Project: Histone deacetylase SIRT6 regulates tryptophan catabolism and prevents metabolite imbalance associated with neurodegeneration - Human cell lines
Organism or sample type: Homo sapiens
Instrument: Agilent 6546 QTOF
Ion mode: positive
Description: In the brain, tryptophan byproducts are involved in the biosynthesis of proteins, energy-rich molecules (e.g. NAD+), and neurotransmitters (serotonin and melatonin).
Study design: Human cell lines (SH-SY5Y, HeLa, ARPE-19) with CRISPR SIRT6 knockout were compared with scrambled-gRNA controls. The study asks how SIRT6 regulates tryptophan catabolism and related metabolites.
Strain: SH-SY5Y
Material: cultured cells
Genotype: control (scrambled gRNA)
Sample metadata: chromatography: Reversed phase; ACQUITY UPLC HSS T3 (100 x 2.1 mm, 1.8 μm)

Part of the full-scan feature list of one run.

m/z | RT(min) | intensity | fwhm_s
166.889 | 3.44 | 3.0e4 | 8
166.849 | 3.44 | 3.0e4 | 5
739.026 | 3.44 | 3.0e4 | 11
93.070 | 3.44 | 2.9e4 | 10
572.144 | 3.44 | 2.8e4 | 10
166.858 | 3.44 | 2.8e4 | 8
454.168 | 3.44 | 2.8e4 | 5
166.830 | 3.44 | 2.7e4 | 6
166.437 | 3.44 | 2.6e4 | 11
935.034 | 3.44 | 2.5e4 | 11
887.148 | 3.44 | 2.5e4 | 8
189.081 | 3.44 | 2.4e4 | 11
166.817 | 3.44 | 2.4e4 | 8
144.102 | 3.44 | 2.4e4 | 9
166.804 | 3.44 | 2.4e4 | 5
185.032 | 3.44 | 2.4e4 | 15
166.822 | 3.44 | 2.3e4 | 9
166.812 | 3.44 | 2.3e4 | 9
268.126 | 3.44 | 2.2e4 | 6
166.454 | 3.44 | 2.0e4 | 13
166.777 | 3.44 | 2.0e4 | 6
707.262 | 3.44 | 2.0e4 | 8
513.027 | 3.44 | 2.0e4 | 10
166.758 | 3.44 | 2.0e4 | 9
167.374 | 3.44 | 1.9e4 | 10
168.074 | 3.44 | 1.9e4 | 8
556.172 | 3.44 | 1.9e4 | 10
649.070 | 3.44 | 1.9e4 | 11
166.750 | 3.44 | 1.8e4 | 8
166.488 | 3.44 | 1.7e4 | 13
584.672 | 3.44 | 1.7e4 | 6
746.119 | 3.46 | 4.9e4 | 11
166.334 | 3.46 | 4.9e4 | 10
148.076 | 3.46 | 4.3e4 | 10
166.351 | 3.46 | 4.0e4 | 13
166.883 | 3.46 | 3.3e4 | 8
166.879 | 3.46 | 3.0e4 | 9
258.110 | 3.46 | 3.0e4 | 21
121.077 | 3.46 | 2.9e4 | 14
387.121 | 3.46 | 2.8e4 | 6
773.166 | 3.46 | 2.3e4 | 11
167.339 | 3.46 | 2.2e4 | 10
166.795 | 3.46 | 2.1e4 | 6
244.025 | 3.46 | 2.1e4 | 6
717.043 | 3.46 | 1.9e4 | 11
166.469 | 3.46 | 1.9e4 | 9
166.244 | 3.48 | 1.2e5 | 13
166.290 | 3.48 | 6.7e4 | 11
167.238 | 3.48 | 6.3e4 | 11
166.323 | 3.48 | 4.7e4 | 9
166.312 | 3.48 | 4.5e4 | 9
891.070 | 3.48 | 4.3e4 | 11
368.131 | 3.48 | 1.8e4 | 13
166.300 | 3.50 | 6.9e4 | 11
203.139 | 3.50 | 4.1e4 | 8
421.060 | 3.50 | 2.0e4 | 13
250.038 | 3.50 | 1.7e4 | 13
280.129 | 3.52 | 5.1e4 | 9
725.992 | 3.52 | 3.9e4 | 15
281.106 | 3.52 | 2.4e4 | 8
147.113 | 3.52 | 1.9e4 | 43
774.156 | 3.54 | 5.0e4 | 8
796.137 | 3.54 | 3.8e4 | 8
287.136 | 3.54 | 3.1e4 | 6
818.119 | 3.54 | 2.2e4 | 8
138.031 | 3.56 | 1.1e5 | 6
231.170 | 3.56 | 5.6e4 | 6
275.042 | 3.56 | 5.5e4 | 6
163.084 | 3.56 | 3.8e4 | 8
101.072 | 3.56 | 3.4e4 | 8
123.069 | 3.56 | 2.9e4 | 6
476.227 | 3.56 | 2.7e4 | 8
468.111 | 3.56 | 2.7e4 | 6
190.045 | 3.56 | 2.4e4 | 6
101.086 | 3.56 | 2.4e4 | 6
281.050 | 3.58 | 8.1e4 | 8
251.077 | 3.58 | 5.4e4 | 6
416.156 | 3.58 | 4.4e4 | 5
220.060 | 3.58 | 3.5e4 | 6
180.016 | 3.58 | 1.8e4 | 8
495.147 | 3.58 | 1.8e4 | 5
289.033 | 3.58 | 1.7e4 | 6
174.112 | 3.60 | 9.9e4 | 8
416.111 | 3.60 | 9.2e4 | 8
273.059 | 3.60 | 3.4e4 | 6
392.180 | 3.60 | 3.2e4 | 5
136.075 | 3.60 | 1.8e4 | 15
438.093 | 3.60 | 1.8e4 | 6
231.074 | 3.62 | 5.3e4 | 6
260.160 | 3.62 | 4.6e4 | 8
192.065 | 3.62 | 4.6e4 | 8
268.008 | 3.62 | 3.6e4 | 13
285.051 | 3.62 | 3.4e4 | 6
249.084 | 3.62 | 3.1e4 | 6
227.102 | 3.62 | 2.5e4 | 6
90.976 | 3.65 | 9.2e4 | 15
307.083 | 3.65 | 2.7e4 | 14
233.149 | 3.67 | 1.4e5 | 9
161.018 | 3.67 | 5.5e4 | 9
206.138 | 3.67 | 3.2e4 | 6
228.120 | 3.67 | 2.8e4 | 5
125.986 | 3.67 | 2.8e4 | 18
243.074 | 3.67 | 2.2e4 | 8
255.131 | 3.67 | 1.7e4 | 8
80.948 | 3.69 | 1.3e5 | 11
182.080 | 3.69 | 1.1e5 | 11
231.083 | 3.69 | 9.4e4 | 6
160.097 | 3.69 | 6.9e4 | 6
82.945 | 3.69 | 4.5e4 | 10
134.045 | 3.69 | 3.8e4 | 173
573.948 | 3.69 | 3.2e4 | 29
138.906 | 3.69 | 3.1e4 | 9
106.050 | 3.69 | 2.8e4 | 175
151.035 | 3.69 | 2.7e4 | 203
172.956 | 3.69 | 2.5e4 | 13
96.922 | 3.69 | 2.5e4 | 10
628.900 | 3.69 | 2.0e4 | 11
140.903 | 3.69 | 2.0e4 | 8
325.175 | 3.69 | 1.8e4 | 6
308.121 | 3.69 | 1.8e4 | 11
234.079 | 3.71 | 9.1e4 | 6
333.105 | 3.71 | 3.4e4 | 6
197.042 | 3.71 | 3.2e4 | 5
243.649 | 3.71 | 2.3e4 | 6
283.074 | 3.73 | 1.2e5 | 6
401.189 | 3.73 | 7.5e4 | 5
187.094 | 3.73 | 1.9e4 | 8
180.063 | 3.73 | 1.8e4 | 6
399.173 | 3.75 | 3.4e4 | 5
429.160 | 3.75 | 2.0e4 | 11
552.215 | 3.75 | 1.7e4 | 5
385.196 | 3.77 | 1.3e5 | 8
499.165 | 3.77 | 1.2e5 | 6
749.094 | 3.77 | 8.7e4 | 8
493.147 | 3.77 | 8.4e4 | 6
59.049 | 3.77 | 7.0e4 | 6
158.035 | 3.77 | 6.7e4 | 10
142.060 | 3.77 | 6.2e4 | 9
463.187 | 3.77 | 5.4e4 | 6
135.101 | 3.77 | 3.5e4 | 6
802.005 | 3.77 | 3.5e4 | 10
990.186 | 3.77 | 3.4e4 | 6
117.091 | 3.77 | 3.3e4 | 6
247.077 | 3.77 | 2.9e4 | 8
315.063 | 3.77 | 2.5e4 | 8
220.361 | 3.77 | 2.2e4 | 5
152.128 | 3.77 | 2.2e4 | 6
718.266 | 3.77 | 2.0e4 | 5
129.536 | 3.77 | 2.0e4 | 9
844.114 | 3.77 | 1.6e4 | 8
477.180 | 3.79 | 1.4e5 | 6
746.266 | 3.79 | 1.2e5 | 6
780.024 | 3.79 | 8.7e4 | 9
189.123 | 3.79 | 8.7e4 | 13
202.107 | 3.79 | 7.7e4 | 8
239.091 | 3.79 | 6.9e4 | 8
696.285 | 3.79 | 6.8e4 | 6
771.076 | 3.79 | 5.0e4 | 10
220.326 | 3.79 | 4.2e4 | 8
521.147 | 3.79 | 4.0e4 | 8
987.357 | 3.79 | 3.5e4 | 5
231.102 | 3.79 | 3.5e4 | 6
425.165 | 3.79 | 3.4e4 | 10
999.134 | 3.79 | 3.2e4 | 5
461.511 | 3.79 | 3.2e4 | 5
727.112 | 3.79 | 3.1e4 | 8
390.515 | 3.79 | 2.9e4 | 9
90.055 | 3.79 | 2.8e4 | 9
804.224 | 3.79 | 2.6e4 | 8
680.307 | 3.79 | 2.5e4 | 6
408.233 | 3.79 | 2.4e4 | 5
220.341 | 3.79 | 2.4e4 | 5
740.254 | 3.79 | 2.3e4 | 5
335.181 | 3.79 | 2.0e4 | 10
965.375 | 3.79 | 1.9e4 | 5
515.129 | 3.79 | 1.9e4 | 8
762.239 | 3.79 | 1.8e4 | 5
210.196 | 3.79 | 1.8e4 | 6
150.049 | 3.81 | 8.8e4 | 10
280.055 | 3.81 | 4.0e4 | 11
388.168 | 3.81 | 2.0e4 | 11
290.081 | 3.81 | 1.8e4 | 9
300.058 | 3.83 | 1.0e5 | 11
563.132 | 3.83 | 3.5e4 | 9
299.091 | 3.83 | 2.1e4 | 10
324.037 | 3.83 | 2.1e4 | 13
209.128 | 3.83 | 2.0e4 | 6
219.134 | 3.85 | 1.0e5 | 10
322.040 | 3.85 | 6.8e4 | 8
439.218 | 3.85 | 2.0e4 | 16
793.057 | 3.85 | 1.8e4 | 13
379.998 | 3.85 | 1.7e4 | 9
184.169 | 3.88 | 1.2e5 | 8
384.114 | 3.88 | 4.3e4 | 6
393.259 | 3.88 | 1.8e4 | 5
174.149 | 3.90 | 1.4e5 | 8
184.096 | 3.90 | 3.3e4 | 14
128.143 | 3.90 | 2.0e4 | 8
223.073 | 3.90 | 1.7e4 | 9
233.095 | 3.90 | 1.7e4 | 6
132.077 | 3.92 | 7.2e4 | 63
132.110 | 3.92 | 3.2e4 | 162
80.948 | 3.94 | 1.4e5 | 112
551.966 | 3.94 | 7.6e4 | 129
82.945 | 3.94 | 4.9e4 | 101
220.107 | 3.94 | 3.6e4 | 9
140.903 | 3.94 | 2.3e4 | 89
96.921 | 3.94 | 2.2e4 | 101
483.120 | 3.96 | 7.1e4 | 8
146.117 | 3.96 | 6.7e4 | 8
102.055 | 3.96 | 3.1e4 | 174
628.900 | 3.96 | 2.5e4 | 154
243.134 | 3.98 | 5.6e4 | 6
573.947 | 3.98 | 3.9e4 | 120
169.058 | 3.98 | 3.8e4 | 89
283.126 | 3.98 | 3.7e4 | 6
595.929 | 3.98 | 1.9e4 | 125
101.060 | 3.98 | 1.8e4 | 11
246.144 | 4.00 | 7.1e4 | 9
173.078 | 4.00 | 4.5e4 | 6
405.008 | 4.00 | 1.6e4 | 135
449.223 | 4.02 | 6.8e4 | 10
138.906 | 4.02 | 3.4e4 | 93
98.984 | 4.02 | 3.0e4 | 13
269.110 | 4.02 | 2.1e4 | 8
189.028 | 4.02 | 1.7e4 | 11
171.062 | 4.04 | 6.6e4 | 6
90.976 | 4.06 | 9.6e4 | 157
291.069 | 4.06 | 3.5e4 | 6
222.095 | 4.06 | 2.5e4 | 6
407.158 | 4.06 | 1.9e4 | 10
282.142 | 4.06 | 1.9e4 | 9
269.087 | 4.08 | 2.9e4 | 6
237.123 | 4.10 | 2.9e4 | 8
281.149 | 4.10 | 2.8e4 | 13
296.135 | 4.10 | 1.8e4 | 5
488.685 | 4.13 | 5.2e4 | 10
499.675 | 4.13 | 2.5e4 | 10
440.165 | 4.15 | 2.2e4 | 8
117.091 | 4.17 | 7.4e4 | 6
152.128 | 4.17 | 7.3e4 | 6
173.057 | 4.17 | 4.4e4 | 6
268.152 | 4.17 | 3.2e4 | 8
279.133 | 4.19 | 3.4e4 | 13
578.302 | 4.21 | 1.2e5 | 8
538.210 | 4.21 | 1.1e5 | 8
740.354 | 4.21 | 1.0e5 | 8
454.154 | 4.21 | 9.3e4 | 8
137.069 | 4.21 | 6.8e4 | 8
549.201 | 4.21 | 4.7e4 | 8
170.081 | 4.21 | 3.8e4 | 8
274.091 | 4.21 | 3.4e4 | 8
535.204 | 4.21 | 2.8e4 | 8
560.192 | 4.21 | 2.2e4 | 8
546.196 | 4.21 | 1.9e4 | 8
543.188 | 4.21 | 1.8e4 | 8
246.127 | 4.25 | 2.7e4 | 6
203.139 | 4.29 | 1.3e5 | 9
553.206 | 4.29 | 1.1e5 | 11
233.149 | 4.29 | 1.1e5 | 9
223.107 | 4.29 | 8.1e4 | 6
196.096 | 4.29 | 6.7e4 | 8
417.245 | 4.29 | 5.2e4 | 6
564.196 | 4.29 | 5.0e4 | 11
354.076 | 4.31 | 3.0e4 | 11
301.125 | 4.31 | 2.3e4 | 8
59.049 | 4.33 | 1.5e5 | 8
135.101 | 4.33 | 1.4e5 | 8
152.128 | 4.33 | 1.0e5 | 8
117.091 | 4.33 | 9.2e4 | 8
173.057 | 4.33 | 7.0e4 | 8
244.154 | 4.33 | 3.8e4 | 8
201.073 | 4.36 | 5.5e4 | 5
166.159 | 4.36 | 3.0e4 | 10
291.069 | 4.36 | 3.0e4 | 8
344.181 | 4.38 | 2.2e4 | 15
269.087 | 4.38 | 2.1e4 | 8
285.051 | 4.38 | 1.9e4 | 6
100.112 | 4.40 | 6.9e4 | 8
332.091 | 4.40 | 6.5e4 | 8
211.105 | 4.40 | 4.3e4 | 9
234.079 | 4.42 | 1.1e5 | 6
193.131 | 4.44 | 2.4e4 | 10
101.060 | 4.46 | 2.6e4 | 8
259.632 | 4.46 | 1.9e4 | 11
231.170 | 4.48 | 1.3e5 | 9
125.986 | 4.48 | 3.2e4 | 162
254.136 | 4.52 | 1.9e4 | 8
206.102 | 4.54 | 1.5e5 | 8
187.094 | 4.54 | 4.8e4 | 6
322.137 | 4.54 | 3.1e4 | 9
239.236 | 4.54 | 2.9e4 | 455
250.065 | 4.54 | 2.4e4 | 6
617.727 | 4.54 | 1.9e4 | 15
300.155 | 4.54 | 1.9e4 | 9
578.922 | 4.56 | 3.0e4 | 158
208.133 | 4.59 | 2.2e4 | 6
238.074 | 4.63 | 7.7e4 | 8
260.056 | 4.63 | 7.5e4 | 8
509.005 | 4.63 | 3.0e4 | 157
269.110 | 4.67 | 6.1e4 | 8
123.055 | 4.69 | 7.4e4 | 167
243.133 | 4.71 | 9.0e4 | 9
283.126 | 4.71 | 5.4e4 | 9
318.165 | 4.71 | 4.2e4 | 8
607.921 | 4.71 | 2.4e4 | 158
187.058 | 4.73 | 1.7e4 | 8
436.228 | 4.75 | 3.2e4 | 9
225.048 | 4.75 | 3.2e4 | 8
333.155 | 4.75 | 2.7e4 | 8
181.047 | 4.75 | 2.5e4 | 10
234.079 | 4.77 | 4.6e4 | 8
169.083 | 4.77 | 2.2e4 | 6
302.196 | 4.86 | 3.9e4 | 8
146.027 | 4.88 | 6.6e4 | 8
453.109 | 4.88 | 2.6e4 | 8
227.059 | 4.88 | 2.2e4 | 8
332.181 | 4.92 | 1.7e4 | 9
254.136 | 4.94 | 1.1e5 | 8
115.039 | 4.94 | 3.4e4 | 9
199.094 | 4.96 | 1.2e5 | 6
246.144 | 4.96 | 2.1e4 | 10
364.116 | 4.98 | 1.1e5 | 8
403.181 | 4.98 | 3.5e4 | 8
57.070 | 4.98 | 3.4e4 | 173
425.163 | 4.98 | 2.3e4 | 8
140.143 | 5.07 | 1.2e5 | 8
186.058 | 5.11 | 1.4e5 | 16
127.073 | 5.11 | 2.0e4 | 6
269.110 | 5.11 | 1.7e4 | 8
480.710 | 5.13 | 3.0e4 | 8
491.700 | 5.13 | 2.7e4 | 9
292.102 | 5.13 | 2.0e4 | 9
139.123 | 5.13 | 1.9e4 | 8
312.132 | 5.15 | 6.1e4 | 15
146.117 | 5.17 | 1.3e5 | 9
102.127 | 5.17 | 1.7e4 | 9
122.096 | 5.19 | 2.5e4 | 6
445.228 | 5.19 | 2.3e4 | 9
144.063 | 5.19 | 1.6e4 | 154
102.091 | 5.21 | 4.8e4 | 8
124.073 | 5.21 | 3.8e4 | 8
239.148 | 5.23 | 1.4e5 | 6
256.175 | 5.23 | 8.3e4 | 6
277.104 | 5.23 | 3.7e4 | 6
153.052 | 5.23 | 1.7e4 | 14
234.079 | 5.23 | 1.6e4 | 10
172.956 | 5.25 | 3.2e4 | 154
285.278 | 5.25 | 2.4e4 | 393
201.109 | 5.27 | 6.0e4 | 8
453.342 | 5.30 | 9.8e4 | 6
260.641 | 5.30 | 2.2e4 | 10
491.298 | 5.30 | 2.0e4 | 6
348.249 | 5.32 | 2.7e4 | 10
228.189 | 5.32 | 2.0e4 | 9
328.138 | 5.32 | 1.7e4 | 8
163.013 | 5.34 | 1.2e5 | 6
141.031 | 5.34 | 5.0e4 | 6
383.251 | 5.34 | 2.4e4 | 6
135.101 | 5.36 | 1.3e5 | 6
243.112 | 5.36 | 3.3e4 | 16
152.128 | 5.36 | 1.9e4 | 6
343.197 | 5.38 | 2.6e4 | 8
115.075 | 5.38 | 2.1e4 | 8
73.532 | 5.44 | 7.2e4 | 158
146.027 | 5.44 | 2.8e4 | 8
320.123 | 5.44 | 2.4e4 | 9
301.473 | 5.50 | 9.2e4 | 155
606.919 | 5.53 | 1.3e5 | 158
231.170 | 5.53 | 9.7e4 | 18
208.045 | 5.53 | 2.0e4 | 15
297.083 | 5.55 | 2.9e4 | 9
185.115 | 5.57 | 1.8e4 | 9
376.577 | 5.59 | 1.7e4 | 18
365.586 | 5.61 | 7.4e4 | 16
752.147 | 5.61 | 2.8e4 | 16
730.165 | 5.63 | 5.1e4 | 16
182.985 | 5.63 | 4.7e4 | 179
318.165 | 5.63 | 2.9e4 | 9
104.070 | 5.63 | 1.9e4 | 659
146.117 | 5.65 | 1.1e5 | 8
61.039 | 5.65 | 6.8e4 | 153
270.168 | 5.65 | 6.2e4 | 23
301.975 | 5.67 | 3.0e4 | 153
169.047 | 5.69 | 5.3e4 | 8
127.039 | 5.69 | 4.6e4 | 9
129.054 | 5.69 | 4.4e4 | 8
147.065 | 5.69 | 1.7e4 | 9
141.958 | 5.71 | 3.8e4 | 163
321.987 | 5.73 | 4.9e4 | 155
102.091 | 5.73 | 3.4e4 | 8
275.110 | 5.75 | 7.5e4 | 6
348.176 | 5.75 | 1.8e4 | 11
276.180 | 5.78 | 5.2e4 | 8
280.960 | 5.78 | 4.4e4 | 153
202.086 | 5.80 | 6.1e4 | 6
143.106 | 5.80 | 5.2e4 | 9
304.150 | 5.82 | 3.9e4 | 11
618.319 | 5.82 | 2.7e4 | 8
264.093 | 5.82 | 2.1e4 | 6
